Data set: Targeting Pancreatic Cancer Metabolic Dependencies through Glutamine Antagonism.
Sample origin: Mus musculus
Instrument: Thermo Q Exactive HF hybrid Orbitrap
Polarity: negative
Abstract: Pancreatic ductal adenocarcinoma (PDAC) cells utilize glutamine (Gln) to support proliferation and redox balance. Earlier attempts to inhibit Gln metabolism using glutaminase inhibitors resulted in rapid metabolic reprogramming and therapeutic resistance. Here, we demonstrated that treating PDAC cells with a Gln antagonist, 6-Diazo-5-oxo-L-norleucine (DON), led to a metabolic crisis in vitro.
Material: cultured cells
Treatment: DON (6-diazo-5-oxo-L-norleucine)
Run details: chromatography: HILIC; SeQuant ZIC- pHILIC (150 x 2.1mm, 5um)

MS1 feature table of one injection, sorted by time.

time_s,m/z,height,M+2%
1321,91.0368,5.4e4,-
1321,166.0928,2.6e4,-
1323,96.9588,6.2e4,-
1328,172.9978,5.8e4,-
1328,91.0365,5.7e4,-
1328,166.0917,2.9e4,-
1328,76.9810,2.7e4,-
1329,94.9962,1.2e5,-
1329,155.9462,4.7e4,-
1329,168.0494,2.7e4,-
1331,139.0058,1.1e5,-
1334,94.9625,1.1e5,-
1334,205.8315,5.3e4,-
1334,292.8905,3.8e4,-
1335,94.9968,5.4e4,-
1336,170.0199,3.6e4,-
1338,122.0294,2.9e4,-
1339,114.9350,1.8e5,-
1340,172.9991,5.3e4,-
1342,80.9640,7.1e4,-
1342,169.0973,6.3e4,-
1343,174.9538,1.4e5,-
1343,155.9458,5.1e4,-
1343,127.9834,3.9e4,-
1345,94.9626,1.2e5,-
1345,91.0050,5.8e4,-
1345,172.9165,5.6e4,-
1345,166.0146,3.0e4,-
1345,76.9565,2.6e4,-
1346,139.0058,1.2e5,-
1346,122.0300,2.7e4,-
1349,94.9958,1.0e5,-
1350,127.9825,4.2e4,-
1351,94.9969,2.6e4,-
1353,91.0363,5.5e4,-
1353,204.9123,3.5e4,-
1353,179.0551,2.8e4,-
1354,167.0569,3.0e4,-
1354,132.8670,2.8e4,-
1356,114.9350,1.6e5,-
1357,132.8665,3.6e4,-
1357,170.0200,3.1e4,-
1358,172.9165,5.8e4,-
1358,91.0054,5.7e4,-
1358,127.9831,4.3e4,-
1358,122.0324,3.1e4,-
1358,166.0152,3.0e4,-
1358,129.0120,2.7e4,-
1360,158.9431,4.6e4,-
1360,122.0316,3.0e4,-
1361,91.0368,5.8e4,-
1367,94.9967,6.9e4,-
1368,94.9625,1.1e5,-
1368,91.0050,5.7e4,-
1369,94.9958,9.2e4,-
1369,194.9390,6.0e4,-
1371,139.0058,1.2e5,-
1371,91.0056,4.5e4,-
1371,206.0459,4.0e4,-
1372,328.9239,5.2e4,-
1373,168.0490,3.0e4,-
1376,91.0365,6.0e4,-
1376,128.0356,3.5e4,-
1376,78.9657,2.9e4,-
1378,94.9963,1.2e5,-
1378,172.9986,5.7e4,-
1378,90.9701,4.0e4,-
1378,166.0921,2.9e4,-
1378,167.0568,2.7e4,-
1378,170.0200,2.6e4,-
1378,76.9810,2.6e4,-
1379,170.0198,2.9e4,-
1379,122.0327,2.8e4,-
1380,114.9350,1.7e5,-
1380,156.9427,4.2e4,-
1382,96.9761,1.5e5,-
1382,165.0185,6.3e4,-
1382,134.9722,3.6e4,-
1382,122.0320,3.1e4,-
1383,91.0371,5.1e4,-
1384,134.9719,5.1e4,-
1384,128.0349,4.2e4,-
1386,94.9624,1.1e5,-
1387,94.9959,9.3e4,-
1387,172.9973,4.8e4,-
1389,155.9461,5.0e4,-
1390,172.9165,5.5e4,-
1390,127.9832,4.0e4,-
1391,406.9009,6.3e4,-
1391,250.9469,3.2e4,-
1391,166.0153,2.8e4,-
1393,156.9542,2.7e4,-
1393,76.9813,2.7e4,-
1394,94.9624,1.0e5,-
1399,122.0334,2.9e4,-
1401,94.9959,1.1e5,-
1404,94.9626,1.2e5,-
1404,91.0050,5.8e4,-
1404,172.9155,5.6e4,-
1404,127.9825,4.1e4,-
